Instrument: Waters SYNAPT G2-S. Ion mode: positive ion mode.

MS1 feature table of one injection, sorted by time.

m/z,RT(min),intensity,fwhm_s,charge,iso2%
100.0762,11.66,4.0e2,84,-,-
199.1255,11.66,3.8e2,28,-,-
417.1145,11.66,3.8e2,32,-,-
351.1922,11.66,3.2e2,49,-,-
218.1039,11.66,3.2e2,20,-,-
110.0602,11.66,2.8e2,43,-,-
196.0730,11.66,2.6e2,33,-,-
797.5304,11.66,2.3e2,23,-,-
537.3512,11.66,2.2e2,36,-,-
357.1153,11.66,2.0e2,36,-,-
164.1183,11.73,7.5e2,170,-,-
806.5579,11.73,4.7e2,36,-,-
795.6075,11.73,4.6e2,20,-,-
784.5796,11.73,4.4e2,20,-,-
218.1550,11.73,3.5e2,65,-,-
175.0980,11.73,3.0e2,93,-,-
359.2039,11.73,2.9e2,76,-,-
144.0812,11.79,7.7e2,48,-,-
817.5860,11.79,3.2e2,23,-,-
362.3015,11.79,3.0e2,36,-,-
384.8450,11.79,2.3e2,33,-,-
328.8836,11.79,1.9e2,33,-,-
136.1123,11.85,1.2e3,218,-,-
405.1723,11.85,9.0e2,109,-,-
152.1192,11.85,7.9e2,36,-,-
230.1454,11.85,6.6e2,49,-,-
280.0968,11.85,5.9e2,126,-,-
139.0983,11.85,5.5e2,40,-,-
806.5439,11.85,4.6e2,33,-,-
329.1920,11.85,3.8e2,113,-,-
205.1446,11.85,3.4e2,32,-,-
389.2458,11.85,3.4e2,45,-,-
309.2061,11.85,3.0e2,80,-,-
313.2338,11.85,2.9e2,65,-,-
235.1570,11.85,2.4e2,56,-,-
290.0745,11.93,7.8e2,73,-,-
297.2415,11.93,5.7e2,56,-,-
796.5284,11.93,5.1e2,43,-,-
806.5321,11.93,4.3e2,28,-,-
449.1982,11.93,3.6e2,28,-,-
336.1297,11.93,2.8e2,33,-,-
362.1506,11.93,2.3e2,25,-,-
176.1069,11.93,2.1e2,36,-,-
175.1320,11.99,7.9e2,169,-,-
331.2044,11.99,5.6e2,28,-,-
162.1276,11.99,5.1e2,68,-,-
177.1025,11.99,5.1e2,104,-,-
124.0756,11.99,4.8e2,53,-,-
795.5984,11.99,4.7e2,20,-,-
231.1188,11.99,4.5e2,40,-,-
342.8593,11.99,4.5e2,65,-,-
241.1795,11.99,3.1e2,32,-,-
199.0948,11.99,3.0e2,104,-,-
409.2703,11.99,2.8e2,61,-,-
155.1187,11.99,2.8e2,45,-,-
259.0773,11.99,2.8e2,36,-,-
391.1557,11.99,2.5e2,45,-,-
216.1283,12.07,5.8e2,69,-,-
194.1284,12.07,5.7e2,85,-,-
150.0914,12.07,4.1e2,97,-,-
301.1432,12.07,4.0e2,36,-,-
373.2167,12.07,3.6e2,60,-,-
207.1115,12.07,3.1e2,65,-,-
165.0482,12.07,3.1e2,48,-,-
180.1502,12.07,2.9e2,25,-,-
138.1286,12.07,2.9e2,61,-,-
245.0779,12.07,2.7e2,41,-,-
251.0479,12.07,2.2e2,32,-,-
351.2568,12.12,4.1e2,113,-,-
347.1307,12.12,3.7e2,61,-,-
264.8427,12.12,3.3e2,41,-,-
189.0506,12.12,2.9e2,33,-,-
333.3350,12.12,2.8e2,56,-,-
204.1234,12.12,2.6e2,36,-,-
202.1336,12.12,2.4e2,40,-,-
191.0923,12.12,2.0e2,28,-,-
181.1336,12.12,2.0e2,53,-,-
233.0782,12.20,1.3e3,121,-,-
842.5992,12.20,8.5e2,28,-,-
332.3331,12.20,6.4e2,53,-,-
793.5978,12.20,4.3e2,65,-,-
274.1714,12.20,4.3e2,53,-,-
141.1026,12.20,3.5e2,76,-,-
250.1763,12.20,3.2e2,36,-,-
289.1568,12.20,2.9e2,20,-,-
160.0879,12.20,2.7e2,32,-,-
221.1398,12.20,2.6e2,36,-,-
766.7578,12.20,2.0e2,60,-,-
145.0857,12.20,1.9e2,28,-,-
655.4683,12.26,4.1e3,15,-,-
243.1216,12.26,8.9e2,36,-,-
820.6224,12.26,7.5e2,28,-,-
259.1142,12.26,7.1e2,20,-,-
164.1435,12.26,5.2e2,121,-,-
292.0708,12.26,4.8e2,56,-,-
151.0986,12.26,4.6e2,104,-,-
175.0351,12.26,4.5e2,61,-,-
191.1174,12.26,4.2e2,81,-,-
489.1938,12.26,4.0e2,60,-,-
313.1624,12.26,3.5e2,25,-,-
360.3617,12.26,3.5e2,81,-,-
312.9095,12.26,3.4e2,81,-,-
181.0964,12.26,2.5e2,41,-,-
138.1030,12.32,1.3e3,227,-,-
820.6119,12.32,1.0e3,28,1,-
165.1393,12.32,5.4e2,20,-,-
163.0867,12.32,4.4e2,20,-,-
249.1452,12.32,2.9e2,40,-,-
167.0819,12.32,2.8e2,36,-,-
255.1226,12.32,2.6e2,28,-,-
200.8626,12.32,2.2e2,28,-,-
164.0826,12.32,2.1e2,28,-,-
792.5963,12.40,7.1e2,36,-,-
349.1788,12.40,4.1e2,33,-,-
203.0156,12.40,4.1e2,76,-,-
237.1689,12.40,3.8e2,60,-,-
285.2055,12.40,3.1e2,36,-,-
368.4241,12.46,4.8e2,73,-,-
274.1687,12.46,4.8e2,100,-,-
843.6077,12.46,4.1e2,23,-,-
296.9368,12.46,2.9e2,73,-,-
174.0824,12.46,2.8e2,43,-,-
123.1005,12.46,2.7e2,63,-,-
166.1219,12.46,2.6e2,69,-,-
761.5642,12.54,1.9e3,21,-,-
333.0940,12.54,1.6e3,227,-,-
354.2845,12.54,8.4e2,93,-,-
814.5772,12.54,6.7e2,25,-,-
139.0872,12.54,6.2e2,88,-,-
180.1133,12.54,5.6e2,65,-,-
201.1118,12.54,5.5e2,53,-,-
138.0921,12.54,4.0e2,68,-,-
239.1487,12.54,3.2e2,65,-,-
231.0842,12.54,2.3e2,41,-,-
326.3780,12.59,8.7e2,113,-,-
271.1503,12.59,8.3e2,109,-,-
245.1367,12.59,5.7e2,85,-,-
230.2476,12.59,5.4e2,108,-,-
365.1077,12.59,3.7e2,25,-,-
362.9274,12.59,3.5e2,36,-,-
179.1547,12.59,3.3e2,48,-,-
175.1232,12.59,3.1e2,45,-,-
257.1003,12.59,2.9e2,45,-,-
417.1175,12.59,2.7e2,32,-,-
192.1749,12.59,2.6e2,25,-,-
132.0779,12.67,4.8e2,45,-,-
376.2582,12.67,4.5e2,93,-,-
691.4980,12.67,4.4e2,40,-,-
313.2139,12.67,4.3e2,52,-,-
317.0479,12.67,4.0e2,36,-,-
287.1447,12.67,3.9e2,48,-,-
191.0089,12.67,3.4e2,36,-,-
834.7372,12.67,2.3e2,20,-,-
125.1079,12.73,2.5e3,231,1,-
158.0967,12.73,1.3e3,213,-,-
421.1435,12.73,6.5e2,89,-,-
250.1791,12.73,5.4e2,61,-,-
353.2089,12.73,5.2e2,56,-,-
153.1027,12.73,4.7e2,85,-,-
172.1125,12.73,3.8e2,121,-,-
258.2788,12.73,3.2e2,104,-,-
237.1500,12.73,3.0e2,25,-,-
349.1244,12.73,2.4e2,40,-,-
149.0717,12.73,2.3e2,56,-,-
335.2173,12.73,1.9e2,32,-,-
144.0819,12.79,1.0e3,65,-,-
150.9778,12.79,6.1e2,41,-,-
308.2074,12.79,5.6e2,73,-,-
153.1136,12.79,5.1e2,28,-,-
103.0760,12.79,5.0e2,85,-,-
192.1374,12.79,4.7e2,32,-,-
206.1287,12.79,3.9e2,36,-,-
176.1446,12.79,3.0e2,41,-,-
533.2196,12.79,2.7e2,32,-,-
677.4688,12.87,6.2e2,43,-,-
377.2098,12.87,4.7e2,48,-,-
203.1294,12.87,4.7e2,65,-,-
178.1594,12.87,4.2e2,45,-,-
401.1416,12.87,3.8e2,40,-,-
302.0796,12.87,3.0e2,36,-,-
174.1278,12.93,1.6e3,251,-,-
787.5779,12.93,9.1e2,16,-,-
262.1803,12.93,8.1e2,45,-,-
215.0867,12.93,5.1e2,48,-,-
163.1235,12.93,4.4e2,157,-,-
318.1242,12.93,4.3e2,104,-,-
190.1317,12.93,4.2e2,53,-,-
192.1130,12.93,3.8e2,84,-,-
312.1634,12.93,3.3e2,36,-,-
250.8674,12.93,3.2e2,53,-,-
127.0869,12.93,3.1e2,60,-,-
441.2908,12.93,2.3e2,20,-,-
179.0640,13.01,1.8e3,247,-,-
199.1805,13.01,1.6e3,247,-,-
150.1030,13.01,1.0e3,169,-,-
204.1233,13.01,5.2e2,37,-,-
505.1654,13.01,4.5e2,96,-,-
229.1038,13.01,4.2e2,89,-,-
174.0896,13.01,3.7e2,56,-,-
123.0923,13.06,2.0e3,239,-,-
162.1033,13.06,1.4e3,72,-,-
111.0921,13.06,1.3e3,185,-,-
201.0737,13.06,1.0e3,101,-,-
176.1185,13.06,8.1e2,161,-,-
248.8721,13.06,7.2e2,36,-,-
333.1515,13.06,6.7e2,161,-,-
400.2169,13.06,5.5e2,177,-,-
209.1396,13.06,4.5e2,33,-,-
134.0971,13.06,4.5e2,198,-,-
329.1911,13.06,4.4e2,28,-,-
262.1132,13.06,3.1e2,35,-,-
107.0610,13.14,1.3e3,24,-,-
191.1292,13.14,8.1e2,76,-,-
289.1231,13.14,7.3e2,28,-,-
691.4872,13.14,6.4e2,28,-,-
147.0924,13.14,5.6e2,85,-,-
179.1286,13.14,5.2e2,35,-,-
329.2301,13.14,3.7e2,68,-,-
206.9817,13.14,3.5e2,37,-,-
232.1695,13.14,3.5e2,120,-,-
305.0984,13.14,3.3e2,33,-,-
165.1140,13.20,2.8e3,24,1,-
102.1282,13.20,2.1e3,20,-,-
164.1285,13.20,1.2e3,17,-,-
311.1257,13.20,1.2e3,20,-,-
343.0743,13.20,1.1e3,20,-,-
177.1135,13.20,1.1e3,25,-,-
109.0765,13.20,1.1e3,165,-,-
128.1441,13.20,1.1e3,24,-,-
331.2092,13.20,9.0e2,65,-,-
166.1091,13.20,6.8e2,20,-,-
136.0875,13.20,6.7e2,96,-,-
151.0983,13.20,6.6e2,12,-,-
465.1724,13.20,6.0e2,109,-,-
297.2393,13.20,5.6e2,48,-,-
188.1192,13.20,4.6e2,121,-,-
175.0342,13.20,4.1e2,35,-,-
120.0812,13.20,4.1e2,96,-,-
353.0774,13.20,3.0e2,23,-,-
173.1055,13.20,2.7e2,20,-,-
375.2135,13.26,2.9e3,247,1,-
122.0968,13.26,2.8e3,231,-,-
125.0829,13.26,2.6e3,210,-,-
317.1202,13.26,2.6e3,235,-,-
273.1669,13.26,2.3e3,247,-,-
290.0740,13.26,2.2e3,20,-,-
257.1358,13.26,1.5e3,85,-,-
377.1196,13.26,1.5e3,68,-,-
327.0995,13.26,1.3e3,20,-,-
110.0719,13.26,1.1e3,113,-,-
350.2550,13.26,1.1e3,28,-,-
292.0727,13.26,1.1e3,17,-,-
271.1881,13.26,1.0e3,40,-,-
251.0456,13.26,9.5e2,17,-,-
249.0481,13.26,9.4e2,20,-,-
289.0685,13.26,9.4e2,121,-,-
421.1466,13.26,8.6e2,88,-,-
168.1138,13.26,7.9e2,20,-,-
243.1200,13.26,7.5e2,48,-,-
271.1538,13.26,7.3e2,40,-,-
130.0654,13.26,7.1e2,96,-,-
203.1277,13.26,5.9e2,20,-,-
255.1197,13.26,4.9e2,48,-,-
705.5094,13.26,4.4e2,28,-,-
187.0957,13.26,4.2e2,68,-,-
410.8465,13.34,4.7e3,12,-,-
478.8334,13.34,4.5e3,12,-,-
194.1182,13.34,2.8e3,12,-,-
614.8077,13.34,2.6e3,21,-,-
148.0874,13.34,2.5e3,28,-,-
834.7428,13.34,2.4e3,12,-,-
766.7558,13.34,2.4e3,17,-,-
698.7697,13.34,2.3e3,12,-,-
494.8066,13.34,2.1e3,12,-,-
546.8205,13.34,2.1e3,12,-,-
108.0811,13.34,1.8e3,28,-,-
630.7818,13.34,1.8e3,12,-,-
342.8604,13.34,1.5e3,15,-,-
562.7938,13.34,1.5e3,15,-,-
206.8860,13.34,1.3e3,20,-,-
276.8709,13.34,1.3e3,15,-,-
480.8326,13.34,1.1e3,15,-,-
412.8450,13.34,1.0e3,12,-,-
248.8695,13.34,8.9e2,12,-,-
384.8431,13.34,7.0e2,12,-,-
190.0989,13.34,6.9e2,20,-,-
352.1030,13.34,5.1e2,15,-,-
133.0638,13.48,1.4e3,21,-,-
108.9616,13.54,2.0e3,16,-,-
241.8834,13.63,2.3e3,16,-,-
114.9589,13.63,8.0e2,20,-,-
152.0572,13.63,6.4e2,29,-,-
116.9752,13.74,2.6e3,45,-,-
263.8875,13.74,1.2e3,40,-,-
193.9308,13.74,1.2e3,53,-,-
192.9237,13.82,1.2e3,36,-,-
233.8765,13.82,6.3e2,17,-,-
104.0095,13.82,4.0e2,21,-,-
249.8721,13.88,1.3e3,45,-,-
138.9899,13.88,1.3e3,44,-,-
160.9647,13.88,1.1e3,48,-,-
172.9772,13.96,1.3e3,56,-,-
188.9377,13.96,7.1e2,23,-,-
299.9241,13.96,5.5e2,41,-,-
185.8949,13.96,5.0e2,28,-,-
158.9618,14.02,2.9e3,41,-,-
191.9405,14.02,2.7e3,69,-,-
218.8675,14.02,8.0e2,32,-,-
303.8825,14.02,7.4e2,40,-,-
411.7538,14.02,5.9e2,51,-,-
277.8884,14.02,4.9e2,48,-,-
392.8150,14.02,4.7e2,28,-,-
173.8695,14.02,4.6e2,36,-,-
192.9377,14.02,4.4e2,28,-,-
114.9360,14.02,2.8e2,25,-,-
383.2095,14.02,2.7e2,40,-,-
217.8939,14.02,2.3e2,53,-,-
408.7917,14.02,2.3e2,20,-,-
259.8586,14.02,2.0e2,41,-,-
262.8567,14.10,1.7e3,44,-,-
131.9510,14.10,1.4e3,41,-,-
322.8874,14.10,9.0e2,28,-,-
135.9930,14.10,8.6e2,56,-,-
234.8623,14.10,8.6e2,36,-,-
168.9173,14.10,4.0e2,44,-,-
348.8865,14.10,3.8e2,20,-,-
174.9394,14.10,2.9e2,25,-,-
408.7840,14.10,2.7e2,44,-,-
159.9686,14.10,2.3e2,31,-,-
157.8980,14.10,2.1e2,28,-,-
156.9942,14.15,4.9e2,48,-,-
219.9311,14.15,4.5e2,43,-,-
197.9157,14.15,3.1e2,28,-,-
260.8607,14.15,3.1e2,31,-,-
288.9182,14.15,3.0e2,40,-,-
275.8886,14.21,1.1e3,36,-,-
210.9300,14.21,4.3e2,20,-,-
171.0997,14.21,2.7e2,28,-,-
212.9403,14.21,2.6e2,28,-,-
182.9335,14.21,2.5e2,36,-,-
206.9501,14.21,2.5e2,36,-,-
189.9352,14.21,2.4e2,40,-,-
247.8967,14.21,2.3e2,31,-,-
247.8841,14.21,2.1e2,36,-,-
408.8184,14.29,2.2e2,44,-,-
136.9217,14.29,1.7e2,33,-,-
259.8820,14.35,3.5e2,20,-,-
308.8568,14.35,2.7e2,36,-,-
169.9153,14.35,2.4e2,31,-,-
112.9705,14.35,2.4e2,28,-,-
184.9432,14.35,1.9e2,33,-,-
196.9119,14.43,1.0e3,53,1,-
197.9089,14.43,7.7e2,44,-,-
255.8763,14.43,3.0e2,53,-,-
445.8030,14.48,1.7e2,28,-,-
263.9051,14.56,2.0e2,31,-,-
